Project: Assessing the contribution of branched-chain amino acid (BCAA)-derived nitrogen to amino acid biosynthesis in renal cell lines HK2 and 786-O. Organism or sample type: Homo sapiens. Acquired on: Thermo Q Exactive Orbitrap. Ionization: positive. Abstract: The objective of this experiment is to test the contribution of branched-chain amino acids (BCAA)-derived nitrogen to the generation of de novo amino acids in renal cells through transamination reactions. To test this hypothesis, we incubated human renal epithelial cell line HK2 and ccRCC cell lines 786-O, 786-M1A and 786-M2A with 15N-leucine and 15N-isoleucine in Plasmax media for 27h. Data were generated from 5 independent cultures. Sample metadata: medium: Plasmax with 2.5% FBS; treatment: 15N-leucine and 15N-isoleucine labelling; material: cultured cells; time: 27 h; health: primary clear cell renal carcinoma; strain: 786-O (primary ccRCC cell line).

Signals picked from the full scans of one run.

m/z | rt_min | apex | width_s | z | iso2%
203.052 | 11.54 | 2.3e6 | 14 | 1 | -
216.066 | 11.54 | 2.3e6 | 39 | 1 | 5
99.091 | 11.54 | 2.0e6 | 16 | - | -
132.076 | 11.54 | 1.6e6 | 27 | - | -
183.110 | 11.59 | 5.7e6 | 13 | 1 | -
161.128 | 11.59 | 3.0e6 | 14 | 1 | -
399.143 | 11.61 | 1.1e7 | 18 | - | -
400.140 | 11.61 | 3.0e6 | 19 | 1 | 2
204.086 | 11.63 | 1.7e6 | 11 | 1 | -
236.196 | 11.65 | 1.3e7 | 11 | 1 | 1
102.091 | 11.65 | 7.2e6 | 11 | 1 | -
608.086 | 11.65 | 3.9e6 | 11 | 1 | 9
337.279 | 11.65 | 2.9e6 | 10 | 1 | -
276.227 | 11.65 | 1.7e6 | 10 | 1 | -
215.175 | 11.65 | 1.6e6 | 10 | 1 | -
169.143 | 11.67 | 6.8e6 | 11 | 2 | -
175.143 | 11.67 | 5.9e6 | 11 | 1 | -
138.617 | 11.67 | 2.0e6 | 8 | - | -
83.060 | 11.67 | 1.6e6 | 10 | - | -
104.107 | 11.80 | 1.1e7 | 5 | - | -
104.107 | 11.92 | 2.5e7 | 8 | 1 | -
111.116 | 11.92 | 1.7e6 | 142 | - | -
105.110 | 11.92 | 1.5e6 | 15 | - | -
131.117 | 11.94 | 2.4e6 | 5 | - | -
104.107 | 12.01 | 2.1e7 | 8 | - | -
114.091 | 12.01 | 3.0e6 | 455 | - | -
83.060 | 12.01 | 1.4e6 | 33 | - | -
131.117 | 12.07 | 4.4e6 | 11 | 1 | 1
308.090 | 12.13 | 3.0e6 | 35 | 1 | -
148.060 | 12.13 | 2.1e6 | 33 | 1 | -
171.149 | 12.20 | 2.6e6 | 19 | 1 | -
265.111 | 12.28 | 2.1e6 | 29 | 1 | -
144.982 | 12.37 | 1.5e7 | 51 | 1 | 45
428.035 | 12.41 | 1.4e6 | 29 | - | -
584.086 | 12.47 | 1.5e6 | 10 | 1 | 7
239.138 | 12.49 | 3.7e6 | 456 | 1 | -
110.604 | 12.56 | 1.5e7 | 5 | - | -
127.122 | 12.58 | 1.0e8 | 18 | 1 | -
220.201 | 12.58 | 3.4e7 | 14 | 1 | 1
159.149 | 12.58 | 2.5e6 | 15 | 1 | -
258.109 | 12.58 | 1.5e6 | 13 | 1 | -
83.060 | 12.60 | 1.5e6 | 11 | - | -
305.290 | 12.72 | 3.5e6 | 20 | 1 | -
153.149 | 12.74 | 6.6e6 | 23 | 1 | -
140.126 | 12.74 | 2.7e6 | 8 | - | -
122.622 | 12.74 | 2.4e6 | 15 | - | -
218.185 | 12.74 | 1.8e6 | 19 | 1 | -
707.077 | 12.74 | 1.5e6 | 24 | - | -
618.818 | 12.76 | 2.0e6 | 29 | 1 | -
242.641 | 12.79 | 2.5e6 | 13 | 2 | -
618.694 | 12.79 | 1.9e6 | 31 | 1 | -
618.943 | 12.79 | 1.9e6 | 26 | - | -
618.569 | 12.79 | 1.8e6 | 31 | - | -
277.102 | 12.81 | 1.9e6 | 10 | 1 | 8
139.122 | 12.83 | 3.7e7 | 15 | 1 | -
200.175 | 12.83 | 9.3e6 | 15 | 1 | -
140.126 | 12.85 | 3.1e6 | 14 | 1 | -
619.068 | 12.89 | 1.5e6 | 30 | - | -
119.117 | 12.97 | 2.7e6 | 14 | 1 | -
102.091 | 12.97 | 1.4e6 | 53 | - | -
157.133 | 13.21 | 2.2e6 | 16 | 1 | -
508.001 | 13.33 | 2.9e6 | 44 | - | -
203.150 | 13.41 | 2.4e6 | 15 | 1 | -
204.206 | 13.56 | 3.4e7 | 34 | 1 | 1
104.070 | 13.56 | 7.2e6 | 141 | - | -
143.154 | 13.56 | 2.1e6 | 34 | 1 | -
111.116 | 13.71 | 1.9e6 | 120 | - | -
305.290 | 13.81 | 2.2e6 | 48 | - | -
137.065 | 13.83 | 2.7e6 | 8 | - | -
137.053 | 13.88 | 1.7e6 | 6 | - | -
137.055 | 13.88 | 1.7e6 | 19 | - | -
137.078 | 13.88 | 1.5e6 | 16 | 1 | 96
137.070 | 13.92 | 4.8e8 | 18 | 1 | -
138.068 | 13.92 | 3.7e6 | 14 | 1 | -
189.159 | 13.92 | 2.2e6 | 14 | 1 | -
137.075 | 13.96 | 2.8e6 | 10 | - | -
137.088 | 13.96 | 1.6e6 | 13 | - | -
100.112 | 14.02 | 2.3e6 | 26 | - | -
184.180 | 14.04 | 2.5e6 | 42 | - | -
138.074 | 14.09 | 1.4e7 | 5 | - | -
206.186 | 14.11 | 2.1e6 | 15 | 1 | -
246.217 | 14.11 | 1.7e6 | 15 | 1 | -
102.091 | 14.11 | 1.5e6 | 21 | 1 | -
136.061 | 14.13 | 3.0e6 | 9 | - | -
291.274 | 14.24 | 3.4e6 | 20 | 1 | -
133.097 | 14.32 | 4.8e6 | 18 | 1 | -
116.070 | 14.32 | 2.8e6 | 19 | 1 | -
100.112 | 14.46 | 2.1e6 | 139 | - | -
161.128 | 14.48 | 3.7e6 | 14 | 1 | -
89.107 | 14.58 | 2.4e6 | 36 | - | -
322.076 | 14.70 | 2.4e6 | 11 | 1 | -
246.180 | 14.82 | 5.6e6 | 14 | 1 | -
89.107 | 14.85 | 3.4e6 | 18 | - | -
89.107 | 15.15 | 3.9e6 | 16 | - | -
139.017 | 15.20 | 2.2e6 | 168 | - | -
147.112 | 15.22 | 6.1e6 | 14 | 1 | -
130.086 | 15.24 | 2.8e6 | 14 | 1 | -
89.107 | 15.35 | 4.3e6 | 21 | 1 | -
89.107 | 15.58 | 4.2e6 | 5 | - | -
139.017 | 15.61 | 2.5e6 | 50 | - | -
175.118 | 15.63 | 1.9e6 | 17 | 1 | -
89.107 | 15.91 | 4.2e6 | 9 | - | -
190.191 | 16.12 | 1.9e6 | 54 | - | -
218.185 | 16.23 | 1.5e6 | 53 | - | -
111.116 | 16.53 | 2.5e6 | 209 | - | -
145.151 | 16.55 | 2.8e6 | 55 | - | -
114.625 | 16.55 | 1.9e6 | 24 | - | -
104.070 | 16.75 | 3.1e6 | 36 | - | -
89.107 | 16.77 | 3.2e6 | 35 | - | -
139.017 | 16.79 | 2.5e6 | 51 | - | -
289.295 | 16.85 | 2.7e6 | 83 | - | -
128.948 | 17.41 | 1.5e6 | 6 | - | -
202.921 | 17.43 | 1.8e6 | 31 | - | -
212.032 | 17.45 | 1.8e6 | 18 | - | -
358.917 | 17.49 | 2.3e6 | 18 | - | -
274.934 | 17.49 | 1.8e6 | 18 | - | -
358.891 | 17.51 | 4.3e6 | 15 | 1 | -
309.202 | 17.51 | 4.0e6 | 28 | 1 | -
738.808 | 17.51 | 1.6e6 | 13 | - | -
128.953 | 17.54 | 3.9e8 | 19 | 1 | 1
234.917 | 17.54 | 9.8e7 | 17 | 1 | 1
274.909 | 17.54 | 6.9e7 | 17 | 1 | 2
318.899 | 17.54 | 2.9e7 | 17 | 1 | 2
340.881 | 17.54 | 2.7e7 | 14 | 1 | 2
380.873 | 17.54 | 1.4e7 | 14 | 1 | 3
252.927 | 17.54 | 1.1e7 | 18 | 1 | -
380.899 | 17.54 | 1.0e7 | 17 | 1 | 4
208.938 | 17.54 | 1.0e7 | 17 | 1 | 1
446.844 | 17.54 | 9.6e6 | 14 | 1 | -
424.863 | 17.54 | 9.4e6 | 14 | 1 | -
464.881 | 17.54 | 8.4e6 | 15 | 1 | 3
486.863 | 17.54 | 7.9e6 | 14 | 1 | 4
526.881 | 17.54 | 7.3e6 | 17 | 1 | 6
632.845 | 17.54 | 5.6e6 | 14 | 1 | 6
486.837 | 17.54 | 5.1e6 | 14 | 1 | -
654.827 | 17.54 | 4.3e6 | 13 | 1 | 6
212.935 | 17.54 | 4.2e6 | 18 | 1 | -
592.827 | 17.54 | 3.3e6 | 14 | 1 | 3
530.827 | 17.54 | 2.9e6 | 13 | 1 | -
676.808 | 17.54 | 2.7e6 | 13 | 1 | 6
614.808 | 17.54 | 2.5e6 | 13 | 1 | -
698.790 | 17.54 | 1.4e6 | 13 | - | -
168.945 | 17.56 | 5.6e7 | 18 | 1 | 1
296.917 | 17.56 | 1.7e7 | 18 | - | -
402.881 | 17.56 | 1.5e7 | 14 | 1 | 2
548.863 | 17.56 | 6.9e6 | 14 | 1 | 4
570.845 | 17.56 | 6.4e6 | 14 | 1 | 5
552.808 | 17.56 | 4.5e6 | 14 | 1 | 2
314.901 | 17.56 | 4.4e6 | 15 | 1 | -
508.845 | 17.56 | 4.1e6 | 14 | 1 | 4
716.827 | 17.56 | 3.7e6 | 13 | 1 | 6
610.863 | 17.56 | 3.3e6 | 14 | 1 | 7
694.845 | 17.56 | 2.6e6 | 15 | 1 | 6
636.790 | 17.56 | 2.1e6 | 14 | 1 | -
420.865 | 17.56 | 2.1e6 | 14 | - | -
354.894 | 17.56 | 1.6e6 | 15 | - | -
658.772 | 17.56 | 1.6e6 | 13 | - | -
592.800 | 17.56 | 1.5e6 | 14 | 1 | -
128.957 | 17.60 | 2.2e6 | 19 | - | -
128.939 | 17.60 | 1.8e6 | 8 | - | -
128.948 | 17.62 | 2.4e6 | 18 | - | -
128.949 | 17.64 | 1.7e6 | 7 | - | -
396.847 | 17.66 | 3.5e6 | 12 | - | -
462.818 | 17.66 | 1.8e6 | 12 | - | -
440.837 | 17.66 | 1.6e6 | 10 | - | -
564.837 | 17.66 | 1.4e6 | 12 | 1 | 12
290.883 | 17.69 | 1.2e7 | 13 | 1 | 7
356.854 | 17.69 | 5.0e6 | 13 | 1 | 7
418.855 | 17.69 | 2.5e6 | 13 | 1 | 6
396.873 | 17.69 | 2.1e6 | 13 | - | -
480.855 | 17.69 | 2.0e6 | 12 | - | -
542.855 | 17.69 | 1.6e6 | 13 | 1 | -
502.837 | 17.69 | 1.5e6 | 13 | - | -
250.891 | 17.71 | 1.9e7 | 14 | 1 | 7
184.919 | 17.71 | 1.2e7 | 16 | 1 | 8
334.873 | 17.71 | 6.0e6 | 13 | 1 | 6
312.891 | 17.71 | 2.9e6 | 14 | 1 | 8
268.901 | 17.71 | 2.3e6 | 14 | 1 | 8
144.927 | 17.73 | 6.3e7 | 16 | 1 | 7
224.912 | 17.73 | 1.8e6 | 14 | - | -
306.857 | 17.75 | 2.9e6 | 12 | - | -
350.847 | 17.75 | 1.5e6 | 12 | - | -
372.828 | 17.75 | 1.4e6 | 12 | - | -
266.865 | 17.77 | 5.0e6 | 13 | 1 | 14
200.893 | 17.77 | 3.0e6 | 14 | - | -
78.955 | 17.77 | 2.7e6 | 13 | - | -
160.901 | 17.80 | 1.3e7 | 14 | 1 | 15
94.929 | 17.80 | 1.6e6 | 10 | - | -
325.176 | 17.92 | 1.6e6 | 27 | 1 | 9
250.050 | 17.97 | 5.0e6 | 73 | 1 | 8
104.070 | 18.37 | 2.1e6 | 37 | - | -
139.017 | 18.89 | 2.3e6 | 63 | - | -
139.017 | 19.34 | 2.5e6 | 21 | - | -
139.017 | 19.69 | 2.4e6 | 17 | - | -
139.017 | 19.86 | 2.5e6 | 25 | 1 | -
139.017 | 20.29 | 2.6e6 | 55 | - | -
234.076 | 20.77 | 6.4e6 | 90 | 1 | -
212.094 | 21.07 | 3.3e7 | 235 | 1 | 5
194.084 | 21.09 | 6.5e6 | 218 | 1 | 5
111.116 | 21.14 | 3.1e6 | 361 | - | -
276.195 | 21.31 | 4.3e6 | 21 | 1 | 2
310.234 | 21.38 | 2.1e6 | 14 | 1 | -
288.252 | 21.40 | 5.6e6 | 14 | 1 | 2
316.283 | 21.46 | 1.7e6 | 13 | 1 | -
104.070 | 22.84 | 3.4e6 | 325 | - | -
228.268 | 23.56 | 1.8e6 | 26 | - | -
83.060 | 23.88 | 1.4e6 | 79 | - | -
100.112 | 24.48 | 1.6e6 | 131 | - | -
